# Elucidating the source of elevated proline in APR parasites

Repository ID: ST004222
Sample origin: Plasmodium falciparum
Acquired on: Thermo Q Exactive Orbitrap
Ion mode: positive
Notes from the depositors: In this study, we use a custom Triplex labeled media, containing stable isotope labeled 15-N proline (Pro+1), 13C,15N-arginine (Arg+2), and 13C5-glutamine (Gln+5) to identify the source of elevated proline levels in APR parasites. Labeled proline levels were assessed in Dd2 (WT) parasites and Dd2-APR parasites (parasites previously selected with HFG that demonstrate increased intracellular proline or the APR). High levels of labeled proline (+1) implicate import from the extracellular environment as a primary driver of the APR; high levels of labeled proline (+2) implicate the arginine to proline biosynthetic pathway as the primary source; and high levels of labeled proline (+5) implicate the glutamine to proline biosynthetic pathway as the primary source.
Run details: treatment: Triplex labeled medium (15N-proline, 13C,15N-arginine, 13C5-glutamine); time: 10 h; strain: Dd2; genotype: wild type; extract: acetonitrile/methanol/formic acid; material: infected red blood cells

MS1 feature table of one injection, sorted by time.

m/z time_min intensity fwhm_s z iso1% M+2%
431.074 9.40 1.9e5 5 - - -
219.141 9.41 6.4e5 4 - - -
191.139 9.41 5.7e5 7 1 12 -
77.038 9.41 4.3e5 3 - - -
255.145 9.41 1.8e5 3 - - -
335.064 9.41 3.2e5 11 - - -
107.070 9.41 2.3e5 69 - - -
230.150 9.41 1.9e5 3 - - -
101.107 9.42 6.7e5 3 1 6 -
131.084 9.42 3.8e5 4 - - -
477.272 9.42 2.6e5 2 - - -
311.036 9.42 2.3e5 5 - - -
353.148 9.42 2.1e5 5 - - -
148.110 9.42 9.5e5 4 - - -
291.155 9.42 8.5e5 6 - - -
231.066 9.42 5.0e5 6 - - -
112.076 9.42 3.8e5 5 - - -
273.145 9.42 3.3e5 6 - - -
185.069 9.42 2.6e5 6 - - -
146.250 9.42 2.3e5 3 - - -
174.113 9.42 2.3e5 7 - - -
144.102 9.43 3.4e5 5 - - -
102.091 9.43 3.1e5 5 - - -
147.983 9.43 2.4e5 2 - - -
130.809 9.43 2.1e5 4 - - -
129.370 9.43 2.0e5 4 - - -
359.165 9.43 4.0e5 4 - - -
521.236 9.43 1.9e5 3 - - -
132.091 9.44 3.7e5 4 - - -
148.119 9.44 2.7e5 4 - - -
207.051 9.44 2.0e5 3 - - -
124.040 9.44 2.6e5 38 - - -
129.368 9.44 2.2e5 4 - - -
147.984 9.44 2.0e5 4 - - -
130.811 9.44 1.7e5 2 - - -
347.122 9.44 1.3e6 6 - - -
130.049 9.44 8.5e5 3 - - -
130.071 9.44 7.4e5 2 - - -
204.135 9.44 3.7e5 3 - - -
130.082 9.45 6.0e5 4 - - -
147.095 9.45 5.2e5 1 - - -
118.086 9.45 4.3e5 3 - - -
130.098 9.45 2.2e5 3 - - -
225.124 9.45 1.8e5 5 - - -
226.116 9.45 2.1e5 3 - - -
262.151 9.45 2.1e5 6 - - -
293.171 9.46 1.8e5 4 - - -
221.150 9.47 2.4e5 4 - - -
348.125 9.47 2.1e5 5 - - -
213.099 9.49 1.1e6 4 1 16 -
235.081 9.49 2.3e5 3 - - -
84.081 9.51 8.7e5 2 - - -
272.107 9.51 5.2e5 4 1 13 -
110.071 9.51 4.9e5 3 - - -
214.101 9.51 2.1e5 12 - - -
203.151 9.52 4.6e5 4 1 9 -
142.027 9.52 6.4e5 3 - - -
203.139 9.52 3.1e5 5 - - -
143.997 9.54 5.2e5 64 - - -
125.986 9.54 1.3e6 6 - - -
118.086 9.54 2.8e5 1 - - -
298.151 9.57 3.3e5 4 - - -
122.071 9.57 6.4e5 1 - - -
142.027 9.60 5.4e5 1 - - -
84.960 9.60 3.6e5 1 - - -
118.086 9.60 3.1e5 27 - - -
268.164 9.61 5.4e5 4 1 11 -
302.135 9.61 2.2e5 4 1 15 -
142.027 9.61 5.3e5 2 - - -
285.145 9.61 4.3e5 5 1 18 -
267.108 9.65 1.2e6 5 1 12 -
142.027 9.65 4.8e5 8 - - -
234.145 9.65 3.4e5 4 - - -
267.119 9.65 2.2e5 4 - - -
123.068 9.65 1.8e5 4 - - -
123.075 9.66 9.7e5 5 1 3 -
124.087 9.68 4.7e5 34 - - -
72.081 9.68 1.2e6 2 - - -
125.986 9.70 1.3e6 9 - - -
72.081 9.70 1.1e6 2 - - -
161.129 9.73 1.2e6 4 - - -
408.132 9.74 1.9e5 14 2 53 -
355.173 9.74 1.7e5 4 - - -
174.160 9.78 6.1e5 7 1 9 -
376.256 9.79 2.9e5 6 - - -
204.148 9.79 1.9e5 4 - - -
319.073 9.79 6.3e5 17 - - -
189.173 9.81 2.3e5 5 - - -
341.055 9.81 1.8e5 19 - - -
241.116 9.81 1.7e5 4 - - -
101.079 9.81 7.3e5 2 - - -
171.149 9.81 7.2e5 55 - - -
219.134 9.81 6.0e5 5 1 11 -
192.123 9.81 3.2e5 5 - - -
125.986 9.84 1.2e6 31 - - -
239.139 9.84 8.7e5 6 - - -
171.149 9.87 1.0e6 11 1 10 -
275.208 9.88 3.6e5 4 1 15 -
142.948 9.89 4.3e5 27 - - -
72.081 9.91 5.2e5 9 - - -
147.113 9.91 4.2e5 9 - - -
246.182 9.91 2.0e5 5 - - -
277.159 9.91 1.9e5 4 2 24 -
244.112 9.92 3.4e5 5 1 12 6
103.123 9.93 4.7e5 4 - - -
223.634 9.95 4.8e5 4 2 19 -
324.213 9.96 5.2e5 8 1 15 -
446.262 9.96 2.4e5 4 1 29 -
107.070 9.98 1.9e5 20 - - -
142.948 10.00 4.5e5 2 - - -
272.172 10.02 3.1e5 5 - - -
345.250 10.03 4.2e5 4 1 20 -
142.948 10.04 4.5e5 3 - - -
262.907 10.04 1.7e5 56 - - -
161.129 10.07 3.8e5 5 1 10 -
144.102 10.07 2.9e5 5 1 10 -
257.197 10.07 1.8e5 5 - - -
118.086 10.11 2.1e5 33 - - -
309.229 10.12 3.4e5 4 1 14 -
130.087 10.12 2.5e5 2 - - -
250.178 10.12 2.4e5 36 1 18 -
142.948 10.14 5.0e5 1 - - -
124.087 10.15 4.0e5 19 - - -
244.166 10.17 9.8e5 4 1 14 -
250.094 10.19 7.0e5 6 1 10 -
298.097 10.19 4.2e5 7 1 14 -
123.055 10.23 1.3e6 6 - - -
188.116 10.27 7.5e5 5 2 17 -
375.224 10.27 3.1e5 5 1 19 -
142.948 10.29 4.6e5 6 - - -
113.107 10.30 2.5e5 10 - - -
130.087 10.30 4.4e5 7 - - -
123.055 10.31 1.2e6 3 - - -
142.948 10.33 4.6e5 13 - - -
141.959 10.33 3.8e5 43 - - -
164.930 10.34 5.3e5 57 - - -
252.135 10.34 4.3e5 5 1 14 -
234.197 10.34 3.1e5 5 - - -
146.165 10.34 8.0e5 29 - - -
236.080 10.36 3.9e5 4 - - -
154.134 10.37 1.3e6 4 1 9 -
220.106 10.37 8.9e5 4 - - -
351.207 10.37 3.6e5 4 - - -
125.986 10.37 9.9e5 7 - - -
123.055 10.38 1.1e6 3 - - -
113.964 10.39 1.2e6 1 - - -
138.996 10.39 1.2e6 1 - - -
172.957 10.39 9.9e5 1 - - -
121.966 10.39 9.0e5 1 - - -
139.988 10.39 8.5e5 1 - - -
98.512 10.39 8.0e5 1 - - -
110.020 10.39 7.5e5 1 - - -
154.991 10.39 5.4e5 1 - - -
103.956 10.39 5.0e5 1 - - -
305.900 10.39 5.0e5 1 - - -
131.930 10.39 4.8e5 1 - - -
287.889 10.39 4.8e5 1 - - -
123.965 10.39 3.9e5 1 - - -
328.916 10.39 3.3e5 1 - - -
97.969 10.39 3.2e5 1 - - -
174.954 10.39 3.0e5 1 - - -
186.981 10.39 2.9e5 1 - - -
180.990 10.39 2.8e5 1 - - -
318.887 10.39 2.6e5 1 - - -
131.975 10.39 2.5e5 1 - - -
295.871 10.39 2.3e5 1 - - -
140.996 10.39 2.3e5 2 - - -
105.954 10.39 2.3e5 1 - - -
139.964 10.39 2.2e5 3 - - -
223.989 10.39 1.7e5 2 - - -
278.208 10.41 1.8e5 6 - - -
104.107 10.45 8.1e5 2 - - -
248.197 10.47 3.7e5 5 - - -
296.067 10.48 6.0e5 3 1 9 11
234.182 10.50 5.5e5 2 1 12 -
247.213 10.50 9.2e5 3 - - -
233.198 10.51 2.9e5 4 - - -
260.115 10.52 2.7e5 5 - - -
146.159 10.52 3.4e5 1 - - -
141.959 10.52 1.1e6 8 - - -
125.986 10.53 1.0e6 18 - - -
146.145 10.53 6.1e5 1 - - -
146.211 10.54 1.3e6 1 - - -
146.159 10.54 8.3e5 3 - - -
146.157 10.55 4.2e5 1 - - -
159.031 10.55 4.3e5 159 - - -
84.960 10.56 4.2e5 14 - - -
176.129 10.56 2.7e5 6 - - -
113.109 10.56 3.2e5 7 - - -
130.136 10.57 1.4e6 8 - - -
75.092 10.57 1.0e6 7 - - -
84.081 10.57 7.7e5 4 1 4 -
298.106 10.57 2.6e5 6 - - -
203.223 10.57 2.4e5 6 - - -
230.118 10.58 5.9e5 9 - - -
77.038 10.58 4.8e5 69 - - -
248.091 10.58 3.5e5 4 - - -
73.084 10.58 2.5e5 7 - - -
208.087 10.58 1.7e5 3 - - -
148.166 10.59 9.6e5 8 - - -
149.024 10.59 5.7e5 246 - - -
145.312 10.59 4.5e5 5 - - -
246.090 10.59 4.9e5 7 - - -
148.172 10.60 6.5e5 7 - - -
145.310 10.60 5.1e5 5 - - -
147.028 10.60 4.6e5 2 - - -
146.175 10.60 3.9e5 3 - - -
129.144 10.60 3.7e5 5 - - -
129.156 10.60 2.6e5 5 - - -
77.038 10.60 5.0e5 4 - - -
288.922 10.60 1.9e5 50 - - -
214.172 10.60 1.7e5 8 - - -
171.149 10.61 6.4e5 59 - - -
129.123 10.61 3.1e5 1 - - -
129.134 10.61 2.9e5 5 - - -
392.288 10.61 1.9e5 256 - - -
146.185 10.62 1.3e6 5 - - -
123.055 10.62 1.0e6 13 - - -
107.070 10.62 2.4e5 31 - - -
124.087 10.63 4.6e5 21 - - -
114.092 10.63 2.3e5 97 - - -
146.160 10.63 1.0e6 4 - - -
129.100 10.64 3.0e5 4 - - -
214.008 10.64 1.8e5 14 - - -
118.065 10.64 1.2e6 1 - - -
146.151 10.65 1.8e5 4 - - -
129.145 10.65 1.7e5 3 - - -
347.229 10.65 7.1e5 5 1 17 -
129.134 10.65 1.7e5 1 - - -
146.118 10.66 1.2e6 1 - - -
260.208 10.67 1.7e5 5 - - -
203.187 10.68 3.7e5 5 - - -
146.159 10.68 8.2e5 8 - - -
146.161 10.68 6.3e5 3 - - -
160.181 10.70 8.6e5 3 - - -
88.076 10.71 3.3e5 86 - - -
146.145 10.71 5.6e5 1 - - -
124.040 10.72 1.8e5 48 - - -
146.210 10.73 3.9e5 2 - - -
148.172 10.74 2.6e5 5 - - -
146.185 10.75 6.5e5 1 - - -
77.038 10.75 4.5e5 6 1 9 -
146.120 10.76 6.5e5 1 - - -
123.056 10.76 7.4e5 2 - - -
214.172 10.76 1.8e5 10 - - -
77.038 10.77 4.7e5 2 - - -
124.087 10.78 3.8e5 4 - - -
84.081 10.79 2.8e5 7 - - -
146.212 10.80 6.7e5 1 1 9 -
146.183 10.80 5.3e5 3 - - -
107.070 10.80 2.2e5 7 - - -
132.102 10.80 1.8e5 185 - - -
146.210 10.81 4.8e5 1 1 13 -
72.081 10.82 1.1e6 4 - - -
125.986 10.82 1.0e6 12 - - -
142.004 10.85 2.0e5 26 - - -
164.930 10.86 5.1e5 43 - - -
146.146 10.87 4.1e5 1 - - -
124.087 10.87 3.6e5 2 - - -
146.185 10.88 4.1e5 1 - - -
214.007 10.88 1.9e5 1 1 8 -
247.185 10.89 4.3e5 5 1 9 -
123.594 10.89 3.0e5 4 - - -
84.081 10.89 1.9e5 10 - - -
72.081 10.89 8.3e5 4 - - -
146.213 10.89 4.5e5 1 1 9 -
146.147 10.90 3.9e5 2 - - -
146.146 10.92 3.6e5 2 - - -
146.172 10.93 3.0e5 6 - - -
118.086 10.93 1.8e5 47 - - -
239.149 10.93 2.1e5 194 - - -
142.948 10.93 4.6e5 15 - - -
163.133 10.94 7.4e5 1 - - -
146.121 10.95 4.0e5 3 - - -
195.123 10.95 1.8e5 258 - - -
123.056 10.96 6.3e5 2 - - -
146.183 10.97 2.9e5 1 - - -
130.136 10.97 2.5e5 18 - - -
214.009 10.97 1.8e5 14 1 9 -
146.147 10.97 3.8e5 1 - - -
146.159 10.98 2.6e5 4 - - -
77.038 10.98 4.7e5 12 - - -
146.146 10.99 3.3e5 1 - - -
125.986 11.00 1.0e6 13 - - -
146.160 11.00 2.4e5 4 - - -
146.161 11.00 2.0e5 2 - - -
124.087 11.01 3.8e5 13 - - -
163.134 11.01 7.0e5 2 - - -
146.171 11.02 3.4e5 6 - - -
146.146 11.02 3.3e5 3 - - -
72.081 11.03 6.0e5 5 - - -
146.184 11.04 3.1e5 2 - - -
146.161 11.05 2.2e5 1 - - -
146.186 11.06 3.0e5 1 - - -
484.277 11.07 4.8e5 6 1 27 -
214.125 11.07 1.7e5 3 1 23 -
146.147 11.09 3.2e5 2 - - -
214.056 11.09 1.7e5 2 - - -
144.982 11.09 7.5e5 2 - - -
159.969 11.09 5.2e5 2 - - -
146.981 11.09 3.5e5 2 - - -
138.996 11.09 2.4e5 2 - - -
146.159 11.09 2.3e5 9 - - -
182.986 11.09 1.2e6 2 1 5 -
141.959 11.09 9.9e5 2 - - -
113.964 11.09 2.9e5 2 - - -
121.966 11.09 1.8e5 2 - - -
146.185 11.10 2.9e5 4 - - -
146.145 11.10 3.0e5 1 - - -
146.183 11.11 2.6e5 2 - - -
124.087 11.12 3.5e5 5 - - -
146.147 11.12 3.0e5 1 - - -
298.188 11.13 4.1e5 5 - - -
146.210 11.13 2.8e5 9 - - -
146.145 11.13 2.4e5 1 - - -
72.081 11.15 5.6e5 4 - - -
146.147 11.15 2.6e5 1 - - -
146.185 11.16 2.3e5 1 - - -
146.172 11.16 2.0e5 9 - - -
146.120 11.16 2.7e5 5 - - -
146.146 11.17 2.3e5 1 - - -
146.183 11.17 2.3e5 1 - - -
171.149 11.18 5.8e5 7 - - -
129.102 11.18 3.2e5 8 - - -
214.123 11.19 1.9e5 3 - - -
214.173 11.19 1.9e5 26 - - -
72.081 11.20 4.7e5 3 - - -
146.118 11.20 2.6e5 3 - - -
146.146 11.20 2.1e5 1 - - -
146.160 11.20 1.8e5 10 - - -
146.186 11.24 1.8e5 2 - - -
125.986 11.26 9.4e5 7 - - -
84.081 11.26 1.7e5 3 - - -
77.038 11.26 4.6e5 14 - - -
113.964 11.27 3.1e5 5 - - -
138.996 11.27 3.1e5 10 - - -
121.966 11.27 1.7e5 7 - - -
146.212 11.27 2.1e5 3 - - -
184.986 11.27 1.7e5 13 - - -
144.982 11.28 7.2e5 7 1 6 43
130.087 11.28 1.3e6 2 - - -
72.081 11.28 4.4e5 5 - - -
84.081 11.29 2.4e5 2 - - -
190.157 11.30 2.3e5 4 - - -
112.112 11.30 1.2e6 2 - - -
84.081 11.32 2.1e5 5 - - -
77.038 11.34 4.6e5 4 - - -
107.070 11.35 2.2e5 41 - - -
72.081 11.36 3.7e5 3 - - -
146.184 11.36 2.0e5 3 - - -
214.647 11.37 4.2e5 6 2 28 -
171.150 11.38 6.0e5 61 - - -
125.986 11.38 9.2e5 30 - - -
182.986 11.39 1.2e6 11 - - -
141.959 11.39 9.8e5 11 - - -
159.969 11.39 5.8e5 11 - - -
72.081 11.39 3.3e5 6 - - -
184.063 11.41 2.8e5 7 - - -
184.099 11.41 2.2e5 2 - - -
239.106 11.42 1.9e5 10 - - -
104.107 11.43 3.9e5 2 - - -
214.007 11.43 2.0e5 3 - - -
77.038 11.44 5.2e5 5 - - -
184.100 11.45 5.2e5 2 - - -
214.172 11.45 1.9e5 5 - - -
86.096 11.46 2.2e5 1 - - -
184.065 11.46 7.0e5 5 - - -
184.099 11.47 6.2e5 1 1 4 -
422.129 11.47 1.9e5 16 - - -
184.007 11.48 9.2e5 1 - - -
185.291 11.48 1.8e5 5 - - -
184.046 11.49 7.5e5 3 - - -
411.104 11.49 3.0e5 20 - - -
286.037 11.49 2.4e5 22 - - -
98.984 11.49 2.3e5 4 - - -
182.866 11.50 2.7e5 5 - - -
184.137 11.50 8.3e5 1 - - -
125.000 11.50 5.0e5 19 - - -
72.081 11.50 2.9e5 2 - - -
509.081 11.50 2.7e5 21 - - -
184.139 11.52 1.1e6 6 1 6 -
141.959 11.52 4.9e5 13 - - -
77.038 11.52 4.8e5 4 - - -
203.047 11.52 2.8e5 13 - - -
551.210 11.52 1.7e5 9 - - -
104.107 11.52 9.8e5 2 - - -
184.048 11.52 7.9e5 1 - - -
359.257 11.52 2.7e5 5 - - -
72.081 11.52 2.7e5 3 - - -
229.155 11.53 2.2e5 6 - - -
305.571 11.53 1.8e5 6 - - -
503.320 11.53 5.8e5 5 1 25 -
184.098 11.54 4.1e5 1 - - -
184.085 11.54 3.7e5 17 - - -
147.613 11.54 2.1e5 4 - - -
114.092 11.54 1.9e5 151 - - -
228.171 11.54 1.8e5 6 - - -
686.386 11.54 2.3e5 4 1 33 -
98.984 11.54 2.2e5 5 - - -
184.009 11.55 1.0e6 6 1 6 -
